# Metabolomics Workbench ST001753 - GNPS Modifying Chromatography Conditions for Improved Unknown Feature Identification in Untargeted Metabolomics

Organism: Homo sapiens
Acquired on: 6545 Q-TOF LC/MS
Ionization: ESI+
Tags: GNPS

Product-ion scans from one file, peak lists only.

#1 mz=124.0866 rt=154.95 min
42.0346 90
53.0369 3
66.0341 17
79.0547 5
79.1150 3
83.0606 54
106.0674 7
107.0578 5
107.0707 12
124.0849 100

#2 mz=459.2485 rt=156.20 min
45.0450 100
46.0494 42
83.0835 11
99.0430 20
111.0812 4
119.0835 89
120.0823 14
171.1390 14
189.1195 8
266.0609 7
269.1333 19
347.1922 4
367.2061 5
413.2832 3
416.2861 16
432.2162 10
443.1892 8

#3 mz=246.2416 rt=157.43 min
41.0389 29
42.0334 9
71.0854 6
83.0739 18
88.0756 85
106.0860 49
123.0769 10
190.1233 12
201.1264 11
228.2312 42
246.2380 100

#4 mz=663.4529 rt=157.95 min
83.0844 5
113.0599 2
266.8392 2
283.2563 5
338.3358 2
338.3550 2
402.2303 18
439.1923 6
488.9053 6
495.2604 25
533.3186 19
534.2638 11
551.3270 29
607.2451 3
607.3943 42
607.4719 3
607.8336 6
608.3773 17
611.5757 13
663.4467 100

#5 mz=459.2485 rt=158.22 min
45.0456 100
46.0481 11
119.0868 15
211.0872 5
250.1040 11
271.0940 6
291.1077 8
297.1248 5
417.2113 3

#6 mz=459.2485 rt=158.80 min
45.0452 100
69.0334 6
119.0869 26
121.0500 17
127.0401 6
186.1513 4
194.1656 6
345.1050 4
415.2070 8
459.2423 4

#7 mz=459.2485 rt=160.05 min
45.0453 100
71.0494 3
74.0941 9
100.1106 6
119.0854 16
135.0791 24
147.1188 5
223.0949 4
291.1121 4
347.1784 7

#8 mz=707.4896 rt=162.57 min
45.0452 100
203.9735 13
266.1472 15
366.2745 8
369.1314 10
598.4566 10
618.4256 4
655.1103 7
663.4527 30
664.0136 3
690.6785 5
707.4880 44

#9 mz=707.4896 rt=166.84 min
45.0453 100
46.0407 4
141.0890 9
236.1654 6
370.1862 17
452.3257 4
707.4915 64

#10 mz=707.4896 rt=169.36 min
45.0453 100
494.9225 4
607.3940 3
663.4474 4
664.4540 10
673.0757 6
707.4924 48

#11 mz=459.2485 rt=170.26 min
45.0453 100
119.0844 31
120.0857 10
133.0641 7
134.0695 10
136.0811 8
170.1615 3
220.1821 5
253.0749 6
315.1718 4
345.2432 8
354.0834 6

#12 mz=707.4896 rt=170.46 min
45.0456 100
167.0677 5
315.8236 4
607.3853 3
663.4465 21
707.4857 34

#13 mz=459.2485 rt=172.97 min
45.0453 100
59.0604 4
81.0329 10
119.0851 25
120.0923 10
121.0510 9
135.0782 14
135.1144 6
203.0990 3
287.0331 7
319.1038 4
383.8123 3

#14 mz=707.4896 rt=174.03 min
45.0457 100
59.0598 6
607.3804 5
663.4428 11
664.4484 5
690.4546 4
707.4956 58

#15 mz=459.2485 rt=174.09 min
45.0456 100
46.0420 11
118.9440 3
119.0851 26
123.0412 5
133.0879 6
313.2527 4
323.7094 6

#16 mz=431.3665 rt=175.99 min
45.0453 100
83.0508 5
89.0597 29
107.0834 6
119.0871 35
123.0398 7
133.0827 7
135.0804 11
137.0959 4
147.0650 4
221.1345 7
343.1414 4
351.3221 5
366.0913 4
396.1647 6
398.1203 5

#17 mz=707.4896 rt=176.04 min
45.0455 100
59.0613 11
109.0971 7
175.1503 10
359.1339 4
663.4438 7
663.6547 3
707.4933 18

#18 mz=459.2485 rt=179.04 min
45.0452 100
100.1136 6
119.0841 14
150.1363 7
281.1364 3
415.2114 11

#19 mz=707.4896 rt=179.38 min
45.0454 100
123.0817 7
551.3265 3
607.3812 12
663.4484 5
665.3129 3
679.5958 7
707.4874 33

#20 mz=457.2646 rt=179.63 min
45.0335 96
45.0451 59
59.0616 55
164.9638 30
297.1592 4
306.1931 77
325.1556 24
368.2797 62
395.3224 100
439.0060 14

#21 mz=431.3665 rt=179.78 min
45.0453 100
46.0477 10
89.0572 6
114.0585 7
119.0858 31
123.1120 4
133.0854 11
135.0794 13
139.0709 5
312.2999 9
325.1403 8
347.1886 4
371.1241 4
